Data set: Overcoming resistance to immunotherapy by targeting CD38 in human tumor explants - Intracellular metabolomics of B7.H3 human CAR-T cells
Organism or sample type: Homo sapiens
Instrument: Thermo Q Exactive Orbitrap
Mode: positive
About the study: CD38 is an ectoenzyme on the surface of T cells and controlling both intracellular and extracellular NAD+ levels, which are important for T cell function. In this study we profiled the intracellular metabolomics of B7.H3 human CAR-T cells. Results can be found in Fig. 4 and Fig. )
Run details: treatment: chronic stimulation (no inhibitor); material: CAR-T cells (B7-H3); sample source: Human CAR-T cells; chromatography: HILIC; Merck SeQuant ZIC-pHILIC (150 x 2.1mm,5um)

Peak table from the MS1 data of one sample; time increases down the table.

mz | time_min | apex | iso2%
235.154 | 1.90 | 3.6e5 | -
211.170 | 1.90 | 2.7e5 | -
297.243 | 1.90 | 2.5e5 | -
390.072 | 1.92 | 1.8e6 | -
192.139 | 1.92 | 1.4e6 | -
496.341 | 1.92 | 1.1e6 | -
296.132 | 1.92 | 1.1e6 | -
113.060 | 1.92 | 7.9e5 | -
482.362 | 1.92 | 5.5e5 | -
224.056 | 1.92 | 5.4e5 | -
214.180 | 1.92 | 4.3e5 | -
229.199 | 1.92 | 4.2e5 | -
101.060 | 1.92 | 3.8e5 | -
188.128 | 1.92 | 3.3e5 | -
369.080 | 1.92 | 3.1e5 | -
255.220 | 1.92 | 2.8e5 | -
167.107 | 1.92 | 2.6e5 | -
257.058 | 1.92 | 2.6e5 | -
371.327 | 1.92 | 2.4e5 | -
255.159 | 1.94 | 4.4e5 | -
480.345 | 1.94 | 4.0e5 | -
267.171 | 1.94 | 3.4e5 | -
225.149 | 1.94 | 3.3e5 | -
362.135 | 1.94 | 3.2e5 | -
232.133 | 1.94 | 2.9e5 | -
300.290 | 1.94 | 2.6e5 | -
163.133 | 1.96 | 9.0e5 | -
369.352 | 1.96 | 7.8e5 | -
403.125 | 1.96 | 7.6e5 | -
387.130 | 1.96 | 4.6e5 | -
564.360 | 1.96 | 4.2e5 | -
301.130 | 1.96 | 3.6e5 | -
308.234 | 1.96 | 2.9e5 | -
253.144 | 1.96 | 2.8e5 | -
494.325 | 1.96 | 2.7e5 | -
446.296 | 1.96 | 2.7e5 | -
211.097 | 1.98 | 2.3e6 | -
249.160 | 1.98 | 1.5e6 | -
233.079 | 1.98 | 1.1e6 | -
336.156 | 1.98 | 1.1e6 | -
220.134 | 1.98 | 1.0e6 | -
239.176 | 1.98 | 8.7e5 | -
331.140 | 1.98 | 8.2e5 | -
315.145 | 1.98 | 7.0e5 | -
520.334 | 1.98 | 5.9e5 | -
91.054 | 1.98 | 4.3e5 | -
207.159 | 1.98 | 4.1e5 | -
160.049 | 1.98 | 3.0e5 | -
273.167 | 1.98 | 2.8e5 | -
360.119 | 1.98 | 2.4e5 | -
225.196 | 1.99 | 1.5e6 | -
691.187 | 1.99 | 1.1e6 | -
476.307 | 1.99 | 9.9e5 | -
202.119 | 1.99 | 6.6e5 | -
159.113 | 1.99 | 4.4e5 | -
117.055 | 1.99 | 4.3e5 | -
505.213 | 1.99 | 4.0e5 | -
256.127 | 1.99 | 3.7e5 | -
164.107 | 1.99 | 3.2e5 | -
200.165 | 1.99 | 2.9e5 | -
242.175 | 1.99 | 2.7e5 | -
257.223 | 1.99 | 2.4e5 | -
210.149 | 2.01 | 1.8e6 | -
189.070 | 2.01 | 9.0e5 | -
209.092 | 2.01 | 5.0e5 | -
366.148 | 2.01 | 4.5e5 | -
324.166 | 2.01 | 4.4e5 | -
334.140 | 2.01 | 4.3e5 | -
398.115 | 2.01 | 4.2e5 | -
161.043 | 2.01 | 3.2e5 | -
142.032 | 2.01 | 3.1e5 | -
379.071 | 2.01 | 3.0e5 | -
307.111 | 2.03 | 1.3e6 | -
171.149 | 2.03 | 3.6e5 | -
306.109 | 2.03 | 2.7e5 | -
402.270 | 2.03 | 2.4e5 | -
252.098 | 2.05 | 2.3e6 | -
432.281 | 2.05 | 1.4e6 | -
280.129 | 2.05 | 1.2e6 | -
360.061 | 2.05 | 7.5e5 | -
313.130 | 2.05 | 7.5e5 | -
259.119 | 2.05 | 6.0e5 | -
237.170 | 2.05 | 5.4e5 | -
216.196 | 2.05 | 5.1e5 | -
230.248 | 2.05 | 5.0e5 | -
183.102 | 2.05 | 4.3e5 | -
370.152 | 2.05 | 4.1e5 | -
232.128 | 2.05 | 3.3e5 | -
235.144 | 2.05 | 2.8e5 | -
177.128 | 2.05 | 2.5e5 | -
175.098 | 2.07 | 8.9e5 | -
223.118 | 2.07 | 4.5e5 | -
111.081 | 2.07 | 2.9e5 | -
356.280 | 2.07 | 2.6e5 | -
375.131 | 2.07 | 2.6e5 | -
388.255 | 2.09 | 2.2e6 | -
211.072 | 2.09 | 8.4e5 | -
266.173 | 2.09 | 6.8e5 | -
196.061 | 2.09 | 5.1e5 | -
198.186 | 2.09 | 4.6e5 | -
